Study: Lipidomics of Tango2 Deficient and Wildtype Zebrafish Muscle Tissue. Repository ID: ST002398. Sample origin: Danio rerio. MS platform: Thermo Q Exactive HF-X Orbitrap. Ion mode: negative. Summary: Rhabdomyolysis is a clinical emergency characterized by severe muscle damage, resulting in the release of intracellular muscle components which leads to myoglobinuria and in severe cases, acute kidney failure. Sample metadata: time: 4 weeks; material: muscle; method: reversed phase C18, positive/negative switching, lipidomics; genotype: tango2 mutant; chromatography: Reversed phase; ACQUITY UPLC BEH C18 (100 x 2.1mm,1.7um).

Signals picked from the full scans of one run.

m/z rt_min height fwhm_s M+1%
958.6809 12.35 5.1e5 4 -
901.5563 12.35 3.4e5 11 -
762.5098 12.35 2.4e5 12 -
666.5622 12.35 2.4e5 5 -
744.5908 12.35 2.3e5 12 -
474.2872 12.35 2.1e5 19 -
248.9734 12.35 1.5e5 14 -
958.7278 12.37 1.5e6 5 59
700.6039 12.37 8.4e5 8 69
845.7984 12.37 3.8e5 8 -
854.6331 12.40 1.3e6 5 45
902.6693 12.40 6.5e5 5 -
627.5617 12.40 4.7e5 7 -
640.5907 12.40 4.7e5 5 -
864.5390 12.40 3.7e5 20 -
692.6228 12.40 3.1e5 5 -
415.0181 12.40 2.3e5 59 -
824.6216 12.42 1.3e6 10 45
632.6008 12.42 1.2e6 14 35
678.6064 12.42 1.2e6 14 45
704.5969 12.42 1.2e6 7 44
787.7575 12.42 8.7e5 9 71
591.5853 12.42 8.4e5 8 -
731.6186 12.42 5.9e5 8 -
963.6922 12.42 5.6e5 10 -
866.6707 12.42 4.1e5 26 -
822.6876 12.42 3.9e5 11 -
808.5146 12.42 3.5e5 9 -
417.0325 12.42 2.4e5 14 -
242.9872 12.42 1.6e5 11 -
835.6491 12.44 2.1e6 7 66
913.6658 12.44 1.5e6 8 -
694.6380 12.44 1.0e6 10 44
850.6401 12.44 8.4e5 8 -
789.7715 12.44 7.2e5 8 53
960.6585 12.44 6.7e5 5 -
1032.6139 12.44 6.5e5 5 -
861.5839 12.44 5.7e5 12 -
991.9039 12.44 5.5e5 5 -
959.6553 12.44 5.5e5 5 -
730.6190 12.44 5.0e5 37 -
819.7843 12.44 3.8e5 8 -
1029.8708 12.44 3.6e5 18 -
812.6209 12.44 3.3e5 14 -
762.6006 12.44 3.2e5 9 -
662.6103 12.44 3.1e5 5 -
385.0097 12.44 2.8e5 9 -
423.0070 12.44 2.6e5 12 -
353.0038 12.44 2.5e5 41 -
361.0095 12.44 2.3e5 16 -
395.0108 12.44 2.0e5 12 -
382.9947 12.44 1.7e5 11 -
1011.8751 12.46 1.8e6 9 83
1001.8445 12.46 6.1e5 8 89
266.9868 12.46 3.8e5 102 -
794.0752 12.46 3.4e5 12 -
764.5240 12.46 3.4e5 30 -
854.7122 12.46 2.8e5 9 -
736.5870 12.46 2.5e5 18 -
895.1358 12.46 2.0e5 11 -
642.5612 12.49 1.0e6 8 55
731.4509 12.49 7.0e5 12 61
784.6680 12.49 4.9e5 5 -
760.5885 12.49 3.8e5 8 -
805.7683 12.49 2.9e5 19 -
491.0499 12.49 2.3e5 11 -
354.9997 12.49 2.0e5 15 -
499.0198 12.49 1.7e5 9 -
322.9936 12.49 1.7e5 11 -
786.6044 12.51 1.7e6 8 54
714.6223 12.51 1.4e6 9 -
1066.7520 12.51 6.7e5 9 57
690.6866 12.51 3.2e5 20 -
724.6494 12.53 1.5e6 7 53
636.5962 12.53 7.4e5 7 -
299.8661 12.53 3.3e5 11 -
581.5284 12.53 2.7e5 15 -
301.6921 12.53 2.5e5 11 -
281.0020 12.53 2.1e5 10 -
782.6101 12.55 2.1e6 7 49
891.7230 12.55 1.6e6 5 46
831.7024 12.55 1.3e6 7 -
904.6593 12.55 1.2e6 7 89
931.6804 12.55 1.0e6 8 -
782.3907 12.55 9.0e5 7 44
884.7250 12.55 8.7e5 4 -
863.6079 12.55 5.7e5 44 -
321.8143 12.55 2.7e5 20 -
218.8830 12.55 2.4e5 10 -
435.0075 12.55 2.1e5 8 -
1092.7678 12.58 2.1e6 5 87
814.6803 12.58 1.9e6 14 67
832.6472 12.58 1.6e6 7 67
730.5784 12.58 7.9e5 7 -
756.3741 12.58 7.1e5 7 -
1032.7453 12.58 6.0e5 5 -
982.6736 12.58 5.6e5 8 -
634.6189 12.58 3.3e5 11 -
305.0029 12.58 2.2e5 35 -
283.0006 12.58 1.9e5 26 -
